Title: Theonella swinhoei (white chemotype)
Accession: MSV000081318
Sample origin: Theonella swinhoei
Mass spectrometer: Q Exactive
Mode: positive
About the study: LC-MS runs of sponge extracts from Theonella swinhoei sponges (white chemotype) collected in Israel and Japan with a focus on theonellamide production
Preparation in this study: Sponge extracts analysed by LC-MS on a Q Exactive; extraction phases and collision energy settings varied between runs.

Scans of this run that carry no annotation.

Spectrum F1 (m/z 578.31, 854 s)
Main peaks (above 15% of base peak) at m/z 475.2424,476.2459.
Other peaks (below 15%) at m/z 355.2844,377.2657,95.0861,184.0732,121.0681,109.1014,81.0703,123.1166,83.0859,97.1016,265.2524,104.1069.

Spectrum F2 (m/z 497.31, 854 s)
Main peaks (above 15% of base peak) at m/z 325.2730,104.1073,326.2762,184.0730.
Other peaks (below 15%) at m/z 451.1721,341.2679,155.0098,452.1805,461.2660,76.0763.

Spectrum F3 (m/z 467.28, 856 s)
Main peaks (above 15% of base peak) at m/z 184.0731,104.1073,450.2975.
Other peaks (below 15%) at m/z 313.2728,86.0969.

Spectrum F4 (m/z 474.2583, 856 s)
Main peaks (above 15% of base peak) at m/z 431.2160,432.2197,413.2056.
Other peaks (below 15%) at m/z 311.2573,120.9661,474.2584,195.0022,414.2077,164.0078.

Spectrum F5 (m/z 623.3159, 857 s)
Main peaks (above 15% of base peak) at m/z 283.0185,341.3043,443.2524,297.2423,623.3183,265.0081.
Other peaks (below 15%) at m/z 342.3072,435.1878,89.0605,461.2663,203.0530,444.2568,298.2463,284.0217,184.0731,133.0861,176.9920.

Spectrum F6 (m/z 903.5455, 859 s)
Main peaks (above 15% of base peak) at m/z 311.2575,312.2610.
Other peaks (below 15%) at m/z 434.2656,391.2231,452.2778,280.2623,155.0101,237.2204.

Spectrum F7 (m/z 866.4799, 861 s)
Main peaks (above 15% of base peak) at m/z 311.2573,453.1668,312.2606.
Other peaks (below 15%) at m/z 437.1932,62.0608,434.2658,216.0642,155.0106,237.2200.

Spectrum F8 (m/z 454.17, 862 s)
Main peaks (above 15% of base peak) at m/z 312.2608,313.2640,311.2572.
Other peaks (below 15%) at m/z 115.0868,454.1702,281.2660,155.0103,238.2248.

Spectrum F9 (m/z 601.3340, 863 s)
Main peaks (above 15% of base peak) at m/z 341.3044,342.3078,155.0102.
Other peaks (below 15%) at m/z 71.0862,95.0860,97.1015.

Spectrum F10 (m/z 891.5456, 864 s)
Main peaks (above 15% of base peak) at m/z 299.2576,311.2569,62.0606,312.2617,422.2660.
Other peaks (below 15%) at m/z 300.2609,434.2674,379.2232,452.2757,751.3770,398.8663,252.3185,576.5839,184.0736,334.2564,104.1071,787.3611,593.6168,84.0453,92.0990.

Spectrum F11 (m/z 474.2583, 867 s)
Main peaks (above 15% of base peak) at m/z 431.2161,432.2203,413.2062.
Other peaks (below 15%) at m/z 166.0627,311.2575,120.9663,474.2588,414.2111,363.1705,299.2576.

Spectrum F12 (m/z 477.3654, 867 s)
Main peaks (above 15% of base peak) at m/z 137.0685,477.3659.
Other peaks (below 15%) at m/z 460.3403,104.1073,184.0732,459.3568,168.0786,435.1819,299.2568,138.0720,461.3426,363.2864.

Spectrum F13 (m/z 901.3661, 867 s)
Main peaks (above 15% of base peak) at m/z 901.3696,453.1727,539.2083,367.1362,281.0988,557.2233,419.2152,625.2437,462.2582,471.1831,711.2812.
Other peaks (below 15%) at m/z 643.2567,385.1463,195.0624,299.1112,797.3187,575.5038,475.4706,463.2657,472.1928,92.0998,104.1073,346.2859,128.0188.

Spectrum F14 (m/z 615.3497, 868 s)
Main peaks (above 15% of base peak) at m/z 355.3197,356.3232,155.0100.
Other peaks (below 15%) at m/z 98.9845,354.3376,173.0207,261.0357,425.3269,109.0284,335.0728,99.0445,71.0863,95.0859,109.1016,89.0601,104.1073,83.0860,81.0704,97.1017.

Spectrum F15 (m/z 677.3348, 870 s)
Main peaks (above 15% of base peak) at m/z 515.2823,677.3334,516.2859.
Other peaks (below 15%) at m/z 89.0600,361.0749,92.1058,339.2496.

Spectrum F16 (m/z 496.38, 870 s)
Main peaks (above 15% of base peak) at m/z 325.2731,184.0731,104.1073,355.2836.
Other peaks (below 15%) at m/z 496.3851,185.0766,155.0103,461.2631,105.1106,356.2789,95.0859,97.1016,435.1881,479.3917.

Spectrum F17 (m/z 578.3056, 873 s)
Main peaks (above 15% of base peak) at m/z 475.2426,476.2459.
Other peaks (below 15%) at m/z 457.2321,95.0862,184.0738.

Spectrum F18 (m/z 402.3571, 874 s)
Main peaks (above 15% of base peak) at m/z 283.2627,402.3566,284.2661.
Other peaks (below 15%) at m/z 85.0289.

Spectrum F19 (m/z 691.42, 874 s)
Main peaks (above 15% of base peak) at m/z 357.2028,549.4875,550.4910,358.2064.
Other peaks (below 15%) at m/z 551.4948,245.1140,237.2207,239.2367.

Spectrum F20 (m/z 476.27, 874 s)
Main peaks (above 15% of base peak) at m/z 419.2160,299.2573,120.9662,420.2187,137.0685.
Other peaks (below 15%) at m/z 300.2608,168.0783,104.1072,184.0728,140.0685,435.1852,178.0250,363.1718,321.2411,460.3427,476.2759,313.2749,433.2345,133.0862,432.2202.

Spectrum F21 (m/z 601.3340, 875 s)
Main peaks (above 15% of base peak) at m/z 341.3044,155.0101,342.3077.
Other peaks (below 15%) at m/z 71.0862,95.0859.

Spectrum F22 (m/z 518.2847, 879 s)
Main peaks (above 15% of base peak) at m/z 475.2423,184.0731,104.1073,476.2459,355.2837,377.2657.
Other peaks (below 15%) at m/z 146.9815,457.2314,164.0081,195.0026,458.2330,518.2792,356.2863,378.2687,395.2766,120.9664,86.0969,312.2605,145.9978.

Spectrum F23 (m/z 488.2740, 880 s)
Main peaks (above 15% of base peak) at m/z 431.2160,432.2193,413.2055.
Other peaks (below 15%) at m/z 311.2574,73.0290,120.9662,414.2091,195.0026.

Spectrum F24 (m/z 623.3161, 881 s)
Main peaks (above 15% of base peak) at m/z 283.0183,341.3042,443.2525,623.3149,265.0078.
Other peaks (below 15%) at m/z 342.3065,203.0524,297.2418,444.2551,461.2627,176.9921,184.0734,357.0538,284.0215.

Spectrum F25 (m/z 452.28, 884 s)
Main peaks (above 15% of base peak) at m/z 311.2573,312.2607.
Other peaks (below 15%) at m/z 155.0100,299.2563,280.2624,89.0601,133.0861,237.2211,239.1488,73.0289,81.0704,168.0781.

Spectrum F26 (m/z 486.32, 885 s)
Main peaks (above 15% of base peak) at m/z 313.2731,104.0709,314.2765.
Other peaks (below 15%) at m/z 344.2870,315.2788,155.0103,95.0860,109.1012.

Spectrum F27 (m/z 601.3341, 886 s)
Main peaks (above 15% of base peak) at m/z 341.3044,342.3078,155.0102.
Other peaks (below 15%) at m/z 71.0862,95.0860.

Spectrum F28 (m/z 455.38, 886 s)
Main peaks (above 15% of base peak) at m/z 313.2731,299.2575,314.2765,115.0868.
Other peaks (below 15%) at m/z 300.2611,315.2798,109.1015,95.0859.

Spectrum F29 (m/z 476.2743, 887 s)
Main peaks (above 15% of base peak) at m/z 419.2161,120.9662,313.2729,164.0079,433.2327,299.2578,420.2182,401.2047.
Other peaks (below 15%) at m/z 314.2769,168.0782,417.2356,300.2614,363.1712,434.2362,184.0730,81.0705,89.0603,195.0026,92.1067.

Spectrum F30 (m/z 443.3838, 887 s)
Main peaks (above 15% of base peak) at m/z 115.0868,70.0658.
Other peaks (below 15%) at m/z 73.0291,407.3623,89.0602,133.0858,116.0705,301.2644,425.3745,116.0904,389.3507.
